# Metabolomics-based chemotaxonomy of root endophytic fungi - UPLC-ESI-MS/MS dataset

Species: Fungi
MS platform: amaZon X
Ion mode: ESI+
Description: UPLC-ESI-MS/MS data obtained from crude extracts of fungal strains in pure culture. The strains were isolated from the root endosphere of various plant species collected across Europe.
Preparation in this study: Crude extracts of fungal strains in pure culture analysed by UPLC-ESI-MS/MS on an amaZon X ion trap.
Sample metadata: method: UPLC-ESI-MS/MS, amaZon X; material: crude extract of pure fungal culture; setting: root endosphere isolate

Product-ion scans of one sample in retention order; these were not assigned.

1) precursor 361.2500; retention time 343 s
164.9712 8
225.0897 3
239.0818 3
257.0534 3
283.0741 9
299.0790 3
301.0395 48
302.0689 8
343.0681 100
344.0428 23

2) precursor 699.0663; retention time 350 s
301.0519 23
301.9594 3
361.0840 100
362.0457 20
636.8732 2

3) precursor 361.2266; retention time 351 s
239.0395 5
257.1629 3
301.0226 100
302.0816 21
343.0620 18

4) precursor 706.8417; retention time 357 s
366.3238 2
380.2818 3
398.3003 28
399.3369 14
440.3079 2
560.3645 100
561.3134 41
562.3639 6

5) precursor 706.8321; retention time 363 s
380.2972 3
398.3240 35
399.3148 10
560.3436 100
561.3102 40
562.3429 8

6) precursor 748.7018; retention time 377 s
339.2002 3
380.2144 3
398.3102 24
399.3528 10
426.2995 15
427.2314 5
428.4027 4
440.3144 5
528.3027 3
542.3302 2
543.2118 2
560.3430 53
561.3510 22
562.4121 6
588.3311 100
589.3344 31
590.2755 6
602.3752 32
603.3690 7
604.2948 2
618.2435 3
670.5261 2
688.4239 48
689.3898 20
690.4339 2
728.8629 2
729.9612 5
746.3853 5

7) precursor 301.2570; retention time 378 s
131.0396 3
165.1689 2
171.0575 2
199.0379 4
239.1030 12
257.0653 8
283.0377 100
284.1054 12

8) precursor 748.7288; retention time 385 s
346.3024 23
380.3398 12
398.3660 42
424.0999 14
426.2860 18
440.3025 9
468.9608 25
469.9330 12
471.2412 8
479.0178 11
560.3566 73
561.3504 41
588.3054 100
589.3984 33
602.3485 29
603.3585 21
609.4916 7
650.9751 7
687.0149 8
688.4174 64
689.3211 25
712.2291 7
712.9803 8
729.0787 53
730.1660 19
731.0060 30
731.9310 10
732.3462 25

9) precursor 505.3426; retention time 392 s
417.0052 3
431.0703 3
445.0210 17
446.0073 5
459.0375 5
461.0150 3
461.9341 5
463.0123 100
464.0326 23
465.0285 7
487.0367 11
487.9671 2
489.2145 11

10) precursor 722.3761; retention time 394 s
380.3105 70
397.2032 48
404.0988 38
405.1342 83
415.2516 31
454.2005 48
461.2727 32
521.9906 35
577.2822 34
578.9743 31
588.0889 32
590.9816 35
659.1849 34
685.0799 29
686.8438 45
688.8939 44
689.7848 37
690.9727 34
691.3012 29
692.2162 30
702.1282 57
703.1186 100
703.4255 43
704.0359 45
704.2517 61
705.0281 95
705.4089 86
720.3667 44

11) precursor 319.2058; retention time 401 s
286.9385 100
287.9762 14
304.9825 15

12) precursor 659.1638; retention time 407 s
308.9518 28
309.8990 3
326.9540 3
340.9669 100
341.9615 13

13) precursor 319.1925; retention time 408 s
286.9346 100
287.9785 14
304.9431 17

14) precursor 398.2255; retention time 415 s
117.1030 17
122.9593 16
124.9905 16
130.0841 21
131.1100 28
141.9551 16
145.0880 23
154.0803 19
157.0575 51
159.1160 23
183.1469 15
197.0668 34
248.9784 25
250.9281 24
253.2092 38
258.0845 16
284.8655 16
327.2103 63
329.0219 15
338.0700 16
375.8658 26
379.1413 18
380.2238 31
381.1798 15
382.0855 100
382.3568 32
383.2595 63
396.2504 31

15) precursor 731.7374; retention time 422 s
308.9851 3
340.9463 5
412.1498 6
412.9591 2
413.2498 3
414.2026 4
466.9849 3
469.0994 2
493.3434 3
509.2691 4
510.2881 2
549.0988 2
569.4795 2
621.1207 2
671.2967 100
672.3181 42
673.2620 8
687.0829 2
695.0826 2
696.1265 4
696.9813 3
701.0961 2
703.9731 2
712.1532 9
713.0863 3
714.0207 11
714.3024 4
714.9999 8

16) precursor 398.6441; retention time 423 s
125.1088 12
157.0874 16
184.0218 10
197.1186 21
211.0494 9
227.0449 12
241.0602 23
267.1182 11
284.9907 36
293.1841 10
296.0099 10
300.0272 10
314.1201 10
316.1815 24
324.1042 11
336.0742 18
339.1285 9
351.0626 14
354.0728 28
364.0474 24
365.0935 11
369.1229 14
370.0622 10
376.1468 17
379.1449 17
380.2181 13
381.1729 29
382.1516 100

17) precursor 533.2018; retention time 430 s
369.0965 2
405.1028 3
431.0279 2
449.0076 100
450.0091 21
451.0874 6
458.9991 8
471.1321 3
472.9711 7
474.9604 74
476.0249 18
476.9525 6
488.9363 2
489.3206 3
490.0720 7
491.1297 10
491.9461 5
492.9721 2
496.3073 3
500.0960 3
501.0602 6
503.4248 2
513.2505 3
514.0441 8
514.3532 6
514.9855 45
515.9659 17
516.9802 55

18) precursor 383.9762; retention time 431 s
213.0996 4
241.1050 6
244.0934 4
258.0890 9
260.1527 6
263.0821 4
265.0980 11
281.0882 5
309.0836 4
318.0202 4
320.1313 10
321.1214 5
323.1458 7
336.1069 21
337.0540 6
338.1455 36
339.1632 15
341.1381 5
346.1070 9
347.1011 6
348.1448 18
349.0780 7
352.1454 6
354.1412 7
364.1027 100
365.0926 26
366.1416 64
367.1056 21

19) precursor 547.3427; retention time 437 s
215.0431 5
230.9452 6
242.9993 5
255.0058 4
260.9865 98
262.0091 14
270.9651 9
283.0088 58
284.0566 18
287.0206 35
288.0542 16
289.0157 5
299.0123 5
457.0779 4
458.9654 4
483.0408 18
484.0075 4
485.0430 94
485.9948 23
486.9805 14
488.8712 7
494.0196 6
500.9643 12
511.0132 100
512.0319 40
512.9632 9
528.9982 43
529.9882 25

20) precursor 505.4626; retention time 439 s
246.1469 5
249.8971 5
322.8030 6
348.9820 6
358.2303 9
359.2279 51
360.2039 9
373.0355 19
377.2537 81
378.1631 10
428.9838 12
443.1985 9
444.2840 7
445.1325 8
454.3522 8
460.2615 98
461.2737 23
463.0100 9
473.1161 5
477.2557 7
478.1652 6
486.3182 39
487.0043 44
487.3828 8
488.2293 100
488.9673 12
489.2474 58
490.1750 14

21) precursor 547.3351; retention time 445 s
261.0023 100
261.9744 11
282.9924 52
287.0000 33
288.0410 11
474.9516 20
485.0252 70
486.0145 23
487.0639 25
488.9709 41
501.0359 20
501.9532 10
502.8727 11
504.9839 12
510.2259 14
510.9518 80
511.1660 10
511.9612 22
515.0890 12
516.0614 10
516.9536 45
528.1192 36
528.4867 10
528.9830 96
529.1789 43
530.0151 60
530.9811 79
531.3625 13

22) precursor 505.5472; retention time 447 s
173.0162 13
348.9924 4
359.1056 4
360.0773 3
363.2390 3
377.1689 15
378.3044 3
412.2324 3
444.1345 3
447.2009 9
452.0881 5
459.0167 4
460.2918 17
461.1494 7
462.0620 3
463.0169 4
465.0531 3
468.3587 4
473.0769 6
475.0685 6
476.9982 4
486.0611 15
486.3281 28
487.0295 38
488.1223 24
488.2733 4
489.2281 100
490.1436 7

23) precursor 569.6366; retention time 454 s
353.1758 17
354.1477 2
509.2764 100
510.2708 36
511.2505 5
535.3028 2
552.2671 2

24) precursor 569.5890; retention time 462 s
244.9958 3
353.1573 12
355.1934 2
371.1452 2
437.2522 4
484.7720 2
489.1780 2
499.2588 3
509.2694 100
510.2583 33
510.9897 5
511.2066 4
512.0767 3
516.4626 2
517.2056 4
533.2881 3
535.1891 18
536.0219 4
538.0793 2
538.9861 9
539.8514 2
549.9922 3
551.0447 13
551.2957 6
551.9999 2
552.3553 3
553.2524 15
556.0634 4

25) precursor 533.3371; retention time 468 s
449.0245 37
450.0268 9
474.9760 100
475.9541 22
476.9626 6
491.0505 2
514.9980 12
515.9842 3
517.1656 6
518.1479 2

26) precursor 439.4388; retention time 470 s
162.0212 20
205.0016 14
223.1244 18
233.0765 18
238.1541 33
239.1447 16
247.0881 45
248.1119 14
249.1752 17
265.0989 36
266.0402 46
267.1346 34
274.1543 19
314.1632 14
332.2279 15
367.0735 14
381.1181 15
394.2044 18
395.0988 15
404.2266 19
405.0291 15
411.1494 27
420.1710 79
421.1701 100
422.1584 41
423.0905 23
423.4430 25
432.9320 15

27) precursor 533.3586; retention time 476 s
449.0151 31
450.0174 9
451.0883 2
474.9738 100
475.9638 25
476.9312 5
488.9734 3
491.0729 5
514.0610 2
515.0071 12
515.9788 6
517.1498 2

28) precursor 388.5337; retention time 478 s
203.9905 3
227.0842 2
279.1785 5
284.1526 6
288.8040 4
301.1156 3
314.2596 8
315.1783 3
315.9283 3
317.0234 3
323.2095 3
326.1806 6
327.3082 3
328.1729 3
333.0361 6
335.1779 3
343.2265 5
351.2615 8
352.2972 86
353.2695 22
364.4279 3
369.1480 16
369.3719 7
370.3011 100
371.1895 29
371.3880 7
374.6697 3
384.9904 3

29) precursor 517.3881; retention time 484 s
308.9736 4
328.0596 4
343.0611 4
372.2806 5
373.2800 18
391.1741 28
414.0569 3
417.0245 4
455.9907 4
457.0778 11
458.0880 4
458.4286 4
459.0387 4
471.0249 48
472.0795 25
473.0546 16
474.2262 30
474.9642 5
480.1701 4
482.2999 4
483.2392 8
484.2296 6
486.9893 55
498.0355 15
499.0117 100
500.1445 32
501.1665 23
502.2705 28

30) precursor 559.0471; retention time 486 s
307.1574 10
308.0494 8
483.9984 10
485.0068 50
486.0102 85
487.0519 14
488.1537 17
496.0405 13
498.0202 25
499.0569 16
499.9595 13
501.0503 14
502.1061 17
512.0457 15
514.0037 19
514.9668 23
521.2319 11
524.9817 25
526.0428 36
526.9728 29
529.0451 48
529.9773 56
539.0255 30
539.3024 15
540.0172 17
541.0228 18
541.9894 45
542.9800 100

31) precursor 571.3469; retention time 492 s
511.0049 29
511.9853 9
513.0231 3
527.9811 2
539.0061 23
540.0125 6
540.9674 11
541.9294 3
553.0363 2
555.9999 100
556.9877 39
558.0168 8

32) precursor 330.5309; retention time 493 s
294.2905 23
295.2554 7
312.2968 100
313.3192 25

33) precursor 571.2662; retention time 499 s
497.0098 3
511.0149 26
512.0085 9
519.2347 7
520.9316 4
522.0189 10
523.9390 3
525.0457 10
526.0060 2
527.9231 3
537.2701 5
539.0159 22
539.9824 12
540.9606 8
541.9736 3
553.0172 33
554.0044 11
555.0172 11
555.9838 100
556.9764 32
557.9784 10

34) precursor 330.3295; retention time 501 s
275.2854 2
294.3127 28
295.3165 7
310.2829 79
311.3386 28
312.3043 100
313.2908 19

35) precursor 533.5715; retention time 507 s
347.0545 7
354.3565 28
372.3072 11
386.2364 10
387.2377 40
388.3412 12
405.2627 50
406.2407 27
430.1750 7
448.9879 29
470.0976 7
472.1573 8
474.9580 40
475.9836 19
476.9918 7
488.2737 72
489.1679 37
491.0488 8
497.2563 8
497.5263 7
500.1886 14
501.3733 8
505.0530 7
514.3388 25
514.9879 100
515.3005 9
516.1808 79
517.2017 35

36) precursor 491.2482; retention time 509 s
291.0534 5
362.2021 6
365.9732 5
398.0953 4
400.3550 5
402.1155 4
412.7614 6
420.3024 5
431.1230 11
433.2420 6
442.3911 4
444.1084 5
445.0768 9
445.9212 4
447.0302 46
448.0408 13
449.0161 17
454.9152 4
456.0091 5
456.9620 5
457.2260 5
461.1289 5
471.3231 25
472.2718 21
472.9468 100
473.4802 4
473.9984 39
475.0117 11

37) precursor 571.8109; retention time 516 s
230.9775 4
437.1942 22
438.1284 5
485.1193 3
511.0259 28
512.0089 7
513.0331 4
523.9569 3
524.9874 3
525.3109 4
527.0422 3
528.0123 3
535.2311 3
539.0159 18
539.9824 11
540.9696 24
542.0082 17
542.9279 3
545.0167 7
552.2443 6
552.9624 7
553.3463 8
554.1464 5
554.4377 4
555.0110 47
555.9818 100
557.0131 28
558.0361 5

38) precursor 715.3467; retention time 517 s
397.2869 15
399.1541 12
417.2108 20
419.1489 13
437.1312 31
484.2884 12
500.1409 18
528.1453 17
543.1405 13
545.1923 100
546.1816 31
547.2010 27
553.2812 13
570.2998 83
571.3754 37
585.3906 11
593.6048 11
598.3617 16
641.1450 12
654.3793 10
679.2537 14
682.3953 13
695.1056 11
695.3753 17
696.2632 23
697.1981 12
698.2484 16
698.4687 10

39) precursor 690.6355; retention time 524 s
247.0973 29
298.0852 9
317.2320 18
318.2214 8
373.2222 8
375.2625 7
442.2780 10
466.1584 7
511.3607 7
517.2551 43
527.3186 15
528.2652 12
529.3159 6
534.2710 10
535.3318 8
628.2564 6
647.0248 12
652.3294 9
654.3524 14
655.2748 13
670.3448 100
670.9913 7
671.3596 47
672.3403 74
673.0504 35
673.3550 40
687.3965 6
688.3295 37

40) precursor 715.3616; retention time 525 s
305.0961 15
335.1912 15
361.1481 59
362.0641 15
437.1444 28
483.2059 15
543.1415 20
545.1974 100
546.1439 37
566.3823 16
567.2960 39
570.3259 22
575.5461 17
585.2312 35
586.3273 13
626.3406 13
652.3013 32
668.3287 48
669.3136 30
670.2185 16
677.3187 20
679.0048 13
680.3552 13
683.1021 22
695.3156 78
696.2794 95
697.3438 50
698.2949 28

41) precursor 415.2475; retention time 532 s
119.0993 100
127.0591 22
171.1427 12
171.9590 11
184.1157 12
227.0927 20
271.1197 14
287.0843 13
295.1247 19
302.1161 13
312.0704 11
319.0844 14
322.2093 18
348.2406 16
350.9599 19
370.2416 20
372.8400 10
378.2414 22
379.2989 11
380.1818 24
380.8076 11
385.4599 10
387.2102 12
395.1685 25
395.6809 12
396.2961 83
397.2707 98
398.3548 66

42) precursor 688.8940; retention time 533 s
247.1000 25
317.1853 13
319.1705 4
355.2743 4
373.1656 6
375.2732 9
442.2778 7
444.2422 12
504.2421 5
509.2753 5
511.3448 4
522.1738 8
527.2994 13
528.2389 3
529.1707 8
534.1672 4
536.2808 5
642.2986 5
644.3392 8
652.4323 4
653.2388 4
654.3533 8
668.9886 6
670.2968 51
671.3691 16
671.8409 6
672.3292 63
687.2938 100

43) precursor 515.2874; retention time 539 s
413.0400 2
430.9473 4
443.0079 2
445.0394 7
446.0246 3
447.0156 5
453.1001 2
455.0293 9
456.0822 2
469.0360 3
471.0519 92
472.0303 27
473.0072 100
474.0057 27
474.9971 6
486.9956 5
496.9589 36
497.9663 13
498.9876 3

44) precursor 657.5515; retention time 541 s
214.0715 15
232.0962 30
283.2133 15
301.1329 9
357.2162 10
380.1429 9
398.3191 12
399.2395 9
408.3322 14
426.2239 21
427.2415 15
451.1369 16
471.3343 7
493.4292 8
511.2824 57
512.3144 16
528.3906 10
531.2731 18
620.3904 8
621.2949 9
622.2861 27
632.8039 13
633.8403 13
635.9031 8
638.9061 11
639.3165 57
640.3087 100
641.2529 41

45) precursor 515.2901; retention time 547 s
431.0123 5
445.0134 10
447.0098 3
454.9599 8
468.9931 5
471.0204 88
472.0283 21
473.0033 100
474.0171 26
475.0046 4
487.0428 4
496.3050 3
496.9919 39
497.9901 10
499.0234 2
507.6016 2

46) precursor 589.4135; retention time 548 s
280.0990 9
290.1658 5
308.0162 6
325.1599 15
330.0905 8
339.1738 5
368.9593 5
375.1559 17
376.2371 11
377.2409 8
426.2094 7
442.3887 12
443.2226 56
444.2945 6
445.0529 6
461.2761 90
462.2456 20
544.2880 100
545.2537 29
546.1265 8
554.1808 7
556.0015 12
569.1158 7
570.2846 12
571.1429 10
571.4530 8
572.2626 98
573.3064 25

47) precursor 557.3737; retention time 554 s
510.9864 2
513.0701 7
514.0860 2
525.0358 40
526.0170 28
527.0472 7
528.0177 2
539.0471 100
540.0118 30
540.9576 7

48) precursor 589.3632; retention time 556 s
308.0386 18
330.3200 6
357.2571 16
375.1431 15
391.1353 6
400.2026 7
416.1785 6
421.1265 8
442.2520 7
443.3083 23
461.2483 47
462.2652 8
504.8870 6
515.0540 11
528.3486 11
543.2342 6
544.2845 67
545.2667 22
552.2240 11
553.2241 6
554.2974 7
555.3218 8
557.9935 9
558.9784 9
570.2615 39
571.2178 38
572.2777 100
573.3005 38

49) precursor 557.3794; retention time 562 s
259.1023 3
273.0446 5
287.0048 10
511.0995 3
513.0499 5
514.1130 4
525.0522 42
526.0448 39
527.0452 13
537.2169 2
539.0381 100
539.9976 29
541.0300 8
555.1844 3

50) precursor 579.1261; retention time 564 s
530.9930 15
532.0222 5
533.0095 3
547.0200 10
548.0176 100
548.9971 54
549.9865 12
559.2646 9
560.2833 8
561.0369 8
561.3535 3
562.0673 5

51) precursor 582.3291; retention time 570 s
166.0812 6
200.0588 4
201.0446 9
229.0890 13
247.0957 78
248.0877 7
290.2213 7
303.1437 14
318.2223 100
319.2261 18
336.1995 6
338.0536 4
354.2085 4
375.1341 4
386.2668 4
421.2169 33
422.1826 11
422.3270 4
439.2525 46
440.2131 16
536.2618 12
537.0179 5
547.3263 4
550.9219 4
554.2816 5
563.1603 3
564.3102 49
565.2736 16
